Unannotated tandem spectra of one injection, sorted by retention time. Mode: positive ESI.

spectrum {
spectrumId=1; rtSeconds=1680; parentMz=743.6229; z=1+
mass	relative abundance
432.2840	22
489.2949	22
493.2219	13
571.1982	14
683.4125	15
700.3717	19
716.0415	15
725.0467	76
725.6290	100
727.4689	21
}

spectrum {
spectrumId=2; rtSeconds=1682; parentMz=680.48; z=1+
mass	relative abundance
396.3411	13
512.1099	12
634.0138	42
635.4610	21
637.4662	14
653.2511	30
661.3771	26
662.3256	100
663.2903	44
663.8852	18
}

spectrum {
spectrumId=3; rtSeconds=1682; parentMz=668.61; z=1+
mass	relative abundance
541.5280	24
552.4891	24
606.3216	38
609.3146	43
610.4057	23
632.1630	21
641.3389	25
650.3054	100
650.9675	21
651.4885	21
}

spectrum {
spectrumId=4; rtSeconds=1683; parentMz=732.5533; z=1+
mass	relative abundance
302.0681	10
411.3679	14
435.1934	19
496.5726	10
670.5262	12
686.3884	24
691.6004	10
696.6478	13
704.3378	11
714.2075	100
}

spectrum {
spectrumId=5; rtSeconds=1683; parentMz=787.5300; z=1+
mass	relative abundance
378.3539	10
449.4681	8
491.1361	9
634.3789	8
650.8812	8
663.2834	24
664.3041	100
743.3273	9
745.6111	15
769.1647	22
}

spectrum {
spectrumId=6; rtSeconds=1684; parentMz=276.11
mass	relative abundance
217.0829	12
230.1342	24
231.1121	19
232.0488	26
233.1189	12
234.0589	22
248.1304	29
257.1803	13
258.0817	100
259.1034	15
}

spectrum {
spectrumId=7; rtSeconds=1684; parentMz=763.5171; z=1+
mass	relative abundance
363.3317	22
407.2649	23
618.8693	30
664.3932	25
717.1035	40
719.3399	100
735.3246	21
744.9258	51
745.4831	64
746.1959	23
}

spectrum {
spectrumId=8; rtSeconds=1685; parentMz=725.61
mass	relative abundance
426.9406	7
430.9938	100
445.6663	13
449.2945	13
472.1949	7
478.2907	9
615.2328	8
681.6266	13
707.1329	26
708.4020	7
}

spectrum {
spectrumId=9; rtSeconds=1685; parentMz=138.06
mass	relative abundance
55.9480	6
69.0303	7
92.9162	3
95.0592	18
96.0130	25
96.9147	87
108.9252	4
109.9585	100
119.8873	31
122.0770	6
}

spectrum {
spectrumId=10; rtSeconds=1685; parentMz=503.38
mass	relative abundance
443.2260	11
457.3598	11
459.2250	30
460.1050	17
461.0932	11
467.1919	11
475.1469	21
485.1677	100
486.1059	45
487.2601	75
}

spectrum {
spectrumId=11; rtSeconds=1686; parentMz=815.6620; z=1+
mass	relative abundance
417.3613	24
559.3602	27
607.3315	25
730.0623	28
747.2325	24
757.3755	100
773.0523	63
773.5628	58
775.8970	25
797.3596	52
}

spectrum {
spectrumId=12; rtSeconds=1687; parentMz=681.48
mass	relative abundance
511.2047	35
521.4518	58
613.2054	44
621.4094	53
624.2563	37
635.3469	40
637.3757	71
662.5577	96
663.3145	89
664.3422	100
}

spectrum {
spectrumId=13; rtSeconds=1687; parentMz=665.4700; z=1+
mass	relative abundance
496.3009	3
497.2996	4
551.2097	3
552.2241	27
553.2360	29
608.2350	55
609.2482	100
621.2527	5
647.1541	12
648.2705	4
}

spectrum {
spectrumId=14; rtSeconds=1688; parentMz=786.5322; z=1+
mass	relative abundance
439.1229	3
458.9019	3
463.3001	4
496.4926	2
551.2822	3
607.3025	15
663.3351	100
684.4974	5
744.3173	4
768.4826	13
}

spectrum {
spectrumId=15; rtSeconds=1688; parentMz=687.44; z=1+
mass	relative abundance
536.8775	20
558.5259	24
618.9451	24
644.3690	24
651.3869	26
657.5296	20
659.5084	31
668.4016	60
669.3563	100
687.4452	40
}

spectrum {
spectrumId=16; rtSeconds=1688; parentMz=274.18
mass	relative abundance
202.1616	10
214.0670	10
215.1504	9
228.1198	9
230.0564	19
232.1319	11
246.1396	18
256.1295	49
257.0482	15
274.1814	100
}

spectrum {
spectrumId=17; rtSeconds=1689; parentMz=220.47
mass	relative abundance
164.0259	26
177.0489	26
178.2081	32
179.0833	39
191.0677	23
192.1269	35
193.0469	24
202.0960	98
203.0857	100
204.0677	50
}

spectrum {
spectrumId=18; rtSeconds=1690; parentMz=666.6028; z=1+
mass	relative abundance
553.4207	23
554.3459	100
602.3359	71
609.3520	95
610.2338	90
610.7387	27
622.6138	29
625.5740	25
648.2789	85
649.2951	98
}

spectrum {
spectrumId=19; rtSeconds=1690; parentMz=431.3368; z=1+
mass	relative abundance
358.2874	4
371.1033	4
372.1694	7
385.3640	4
387.1668	9
389.1532	7
403.1922	4
404.1904	7
413.1801	100
414.2233	23
}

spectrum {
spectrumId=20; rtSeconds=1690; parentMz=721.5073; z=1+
mass	relative abundance
547.1816	19
635.7908	20
661.0951	19
662.1328	30
663.4638	32
675.1858	27
677.1008	28
684.8207	20
703.3002	100
704.3966	23
}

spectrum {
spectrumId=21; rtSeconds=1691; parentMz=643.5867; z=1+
mass	relative abundance
297.1204	20
440.4155	21
597.0513	57
598.2959	28
599.4651	54
604.9450	20
613.3088	51
615.3812	41
625.2712	100
626.2817	79
}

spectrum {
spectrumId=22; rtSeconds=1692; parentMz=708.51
mass	relative abundance
607.3698	14
663.2949	100
690.3040	3
}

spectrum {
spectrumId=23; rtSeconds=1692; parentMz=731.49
mass	relative abundance
369.9416	15
397.3589	17
504.3479	18
652.5688	15
660.0159	33
662.8462	21
663.3619	28
684.6648	15
703.4667	30
713.2550	100
}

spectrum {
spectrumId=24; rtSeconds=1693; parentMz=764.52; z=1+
mass	relative abundance
354.2302	27
430.3069	30
455.2043	28
483.9861	30
524.5361	24
548.3806	22
576.3956	22
606.4923	22
720.4767	27
746.2562	100
}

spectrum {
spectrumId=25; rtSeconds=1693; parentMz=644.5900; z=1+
mass	relative abundance
486.3502	22
585.2953	18
598.4538	17
607.5577	17
608.2938	19
613.9235	18
614.5047	21
617.3093	23
626.2930	100
627.3735	39
}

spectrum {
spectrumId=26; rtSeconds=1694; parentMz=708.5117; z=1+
mass	relative abundance
607.4644	3
608.2502	11
663.1917	7
663.7313	7
664.3006	100
691.2027	3
708.5018	3
}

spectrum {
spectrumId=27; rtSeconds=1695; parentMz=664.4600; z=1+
mass	relative abundance
496.3163	4
551.2558	26
552.2501	39
607.2370	65
608.2820	100
}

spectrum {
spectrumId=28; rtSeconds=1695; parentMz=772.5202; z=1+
mass	relative abundance
389.9450	14
434.4846	12
436.2484	27
512.1723	15
549.5974	14
590.3962	14
635.6563	20
663.3440	100
728.2992	32
754.5704	45
}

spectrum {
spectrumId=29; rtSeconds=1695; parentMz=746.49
mass	relative abundance
338.2203	3
441.0427	4
465.0777	5
501.6039	4
663.2239	100
711.4962	4
719.7984	4
727.5291	8
728.3248	13
729.1078	4
}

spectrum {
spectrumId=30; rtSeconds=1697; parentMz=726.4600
mass	relative abundance
431.0536	100
432.0060	7
449.2372	12
457.2594	6
473.1713	8
509.3502	6
580.2737	5
683.2371	16
684.0817	5
707.8196	6
}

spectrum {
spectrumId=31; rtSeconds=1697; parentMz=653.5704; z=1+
mass	relative abundance
205.0542	19
371.2318	21
383.3098	63
384.3682	22
389.3105	22
509.4229	22
608.3011	27
610.3545	24
636.3371	100
637.2084	35
}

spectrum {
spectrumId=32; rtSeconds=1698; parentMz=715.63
mass	relative abundance
319.9813	20
512.1623	30
541.1350	24
572.8325	21
625.1115	20
657.2247	62
671.6934	47
687.1976	46
689.8898	20
697.2164	100
}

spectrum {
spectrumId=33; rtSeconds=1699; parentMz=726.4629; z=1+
mass	relative abundance
421.1924	25
431.1038	63
432.0021	100
433.1751	65
449.1920	26
450.0680	24
667.3665	18
683.4557	31
684.3607	20
709.4213	53
}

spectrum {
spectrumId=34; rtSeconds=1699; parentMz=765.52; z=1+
mass	relative abundance
365.1498	46
471.0826	96
487.4047	49
527.1762	69
705.6519	60
719.9034	56
721.4093	92
747.3328	100
748.0217	57
756.8279	72
}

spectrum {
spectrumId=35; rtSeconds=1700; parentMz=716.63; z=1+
mass	relative abundance
352.1730	26
463.3028	30
545.4838	24
567.5344	24
622.3815	22
630.4256	22
656.3938	35
680.1904	30
698.1273	63
698.7273	100
}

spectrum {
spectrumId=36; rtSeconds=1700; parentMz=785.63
mass	relative abundance
369.1808	19
386.8514	20
431.1734	32
469.1508	18
522.0747	24
683.0554	100
725.3549	20
727.7334	22
743.3295	77
767.2482	59
}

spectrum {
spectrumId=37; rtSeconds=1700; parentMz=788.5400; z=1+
mass	relative abundance
501.8317	18
608.4957	18
662.5948	20
663.3956	100
664.4270	52
665.3318	69
707.9465	22
744.1991	20
753.6642	14
770.2734	25
}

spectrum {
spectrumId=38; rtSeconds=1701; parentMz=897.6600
mass	relative abundance
407.0772	40
439.2430	40
453.2160	47
465.1407	41
515.2302	42
521.2133	42
562.1334	48
615.0514	52
836.7506	40
878.8702	100
}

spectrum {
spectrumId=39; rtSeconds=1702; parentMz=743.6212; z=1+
mass	relative abundance
453.3055	9
489.3952	10
518.1902	11
664.4806	13
685.2650	10
697.5544	17
699.9374	17
725.1769	100
725.9861	25
727.6440	15
}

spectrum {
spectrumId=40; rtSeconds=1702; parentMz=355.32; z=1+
mass	relative abundance
128.9305	2
295.1979	7
296.1884	5
313.1576	100
314.1963	51
331.0945	27
332.0892	11
337.1900	4
}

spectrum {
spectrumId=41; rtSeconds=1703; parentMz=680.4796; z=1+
mass	relative abundance
398.9548	20
518.2197	17
521.4733	16
637.0236	21
638.5391	32
644.2982	24
651.4309	14
652.2047	27
662.3938	57
663.2883	100
}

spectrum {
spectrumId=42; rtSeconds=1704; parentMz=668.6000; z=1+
mass	relative abundance
223.0235	22
328.0978	32
509.1825	23
564.0478	21
624.3314	30
625.1821	94
627.2700	29
637.3055	21
650.6348	100
651.3660	56
}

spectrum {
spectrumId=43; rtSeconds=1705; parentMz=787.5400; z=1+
mass	relative abundance
469.1887	6
608.2998	14
663.3480	26
664.2890	100
684.9992	5
718.6932	5
725.3215	5
727.5794	4
743.2261	5
769.2821	15
}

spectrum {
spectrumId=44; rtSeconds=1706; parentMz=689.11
mass	relative abundance
253.0092	17
449.0688	20
543.3118	24
629.4373	27
643.0770	21
644.4878	36
670.3295	100
671.2261	37
671.8046	26
672.4457	20
}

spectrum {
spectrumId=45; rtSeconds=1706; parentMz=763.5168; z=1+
mass	relative abundance
607.2981	43
646.4709	21
659.5182	31
662.4029	79
663.2933	46
664.3619	60
706.7967	23
719.3193	52
745.4224	100
746.2833	32
}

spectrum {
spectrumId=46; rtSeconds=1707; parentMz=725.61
mass	relative abundance
425.3325	8
431.1039	100
473.4635	9
637.2191	12
657.5204	11
681.2119	8
683.0582	8
689.1595	12
707.3817	21
708.1082	9
}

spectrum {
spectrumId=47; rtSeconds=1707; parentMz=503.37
mass	relative abundance
193.0011	20
441.1800	19
445.2203	25
457.1010	17
459.2329	44
460.2316	30
475.2271	38
485.1714	100
486.3709	82
487.1572	79
}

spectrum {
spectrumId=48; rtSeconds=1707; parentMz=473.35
mass	relative abundance
413.2816	89
427.0694	8
428.2711	4
429.1094	10
430.4100	7
431.2184	100
445.2106	7
446.0385	5
455.0929	22
456.1761	11
}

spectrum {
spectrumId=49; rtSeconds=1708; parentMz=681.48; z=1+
mass	relative abundance
301.1193	14
553.3301	15
610.2900	15
621.2344	13
635.5696	21
637.5146	17
644.8997	22
653.4515	16
663.1919	100
664.1660	37
}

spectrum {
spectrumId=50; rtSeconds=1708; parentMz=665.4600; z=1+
mass	relative abundance
496.2442	4
497.4178	4
551.2306	9
552.2130	41
553.2314	30
607.2582	10
608.2654	100
609.2926	88
621.2400	2
647.2600	4
}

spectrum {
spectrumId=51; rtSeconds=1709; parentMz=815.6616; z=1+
mass	relative abundance
562.3785	22
639.4577	24
655.2910	14
755.2055	16
757.3249	100
757.9724	16
773.2958	86
774.8465	17
797.4109	48
799.1398	31
}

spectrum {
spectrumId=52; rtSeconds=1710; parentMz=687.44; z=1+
mass	relative abundance
513.1745	19
518.2995	19
605.0795	24
628.1875	24
629.4961	31
631.4833	21
642.1602	18
643.4200	22
668.3801	47
669.4084	100
}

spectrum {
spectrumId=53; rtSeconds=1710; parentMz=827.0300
mass	relative abundance
394.4108	42
440.3605	44
455.8473	37
510.1109	41
580.2439	48
755.9173	42
782.1403	99
808.5482	42
809.5149	78
811.5299	100
}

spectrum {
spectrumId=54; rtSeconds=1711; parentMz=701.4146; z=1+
mass	relative abundance
378.3334	23
392.2010	45
509.9786	22
522.2141	23
527.3091	36
641.2689	58
663.7473	24
673.5760	53
682.4567	29
683.4050	100
}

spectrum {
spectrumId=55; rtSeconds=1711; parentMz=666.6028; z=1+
mass	relative abundance
553.3261	17
554.2614	31
602.2170	19
609.1910	41
610.3010	100
622.3152	11
634.4623	12
638.2986	14
648.2175	27
649.2710	24
}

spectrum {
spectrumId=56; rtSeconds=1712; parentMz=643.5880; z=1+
mass	relative abundance
361.2991	18
497.4132	21
582.4462	21
597.3716	19
598.4634	34
599.3280	52
600.3577	19
625.2232	100
626.1791	61
627.1847	24
}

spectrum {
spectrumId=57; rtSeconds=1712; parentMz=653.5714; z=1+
mass	relative abundance
333.3545	25
369.3581	37
383.1650	97
389.2493	15
607.1719	21
618.3295	20
625.4336	15
635.2565	100
635.7856	39
636.4506	16
}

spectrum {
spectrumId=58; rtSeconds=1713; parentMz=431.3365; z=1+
mass	relative abundance
362.7859	6
385.1786	5
386.1900	6
387.1429	9
388.1092	10
403.1189	8
404.0561	5
412.7072	5
413.2670	100
414.1494	13
}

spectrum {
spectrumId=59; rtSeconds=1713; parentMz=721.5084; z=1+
mass	relative abundance
336.9210	24
390.1480	31
410.3000	19
423.1666	19
585.0255	19
647.3213	18
661.0245	41
662.7304	19
675.5726	32
702.9810	100
}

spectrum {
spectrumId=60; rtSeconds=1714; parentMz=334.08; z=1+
mass	relative abundance
274.1230	2
275.1504	2
288.1169	4
289.2208	2
290.1625	4
306.2365	3
315.1492	6
316.1727	13
317.0728	3
334.0797	100
}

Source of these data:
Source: Spheciospongia vesparium
Mass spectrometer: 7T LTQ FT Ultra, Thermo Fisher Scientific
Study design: Dissolved organic matter in reef seawater was profiled to test how sponge metabolism changes its composition. Seawater entering (inhalant) and exiting (exhalent) two Caribbean sponge species was compared with off reef seawater.
Setting: near-shore hard bottom reef
Material: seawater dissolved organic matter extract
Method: reverse phase LC, positive ESI, FT-ICR
Treatment: inhalant reef water
Dataset: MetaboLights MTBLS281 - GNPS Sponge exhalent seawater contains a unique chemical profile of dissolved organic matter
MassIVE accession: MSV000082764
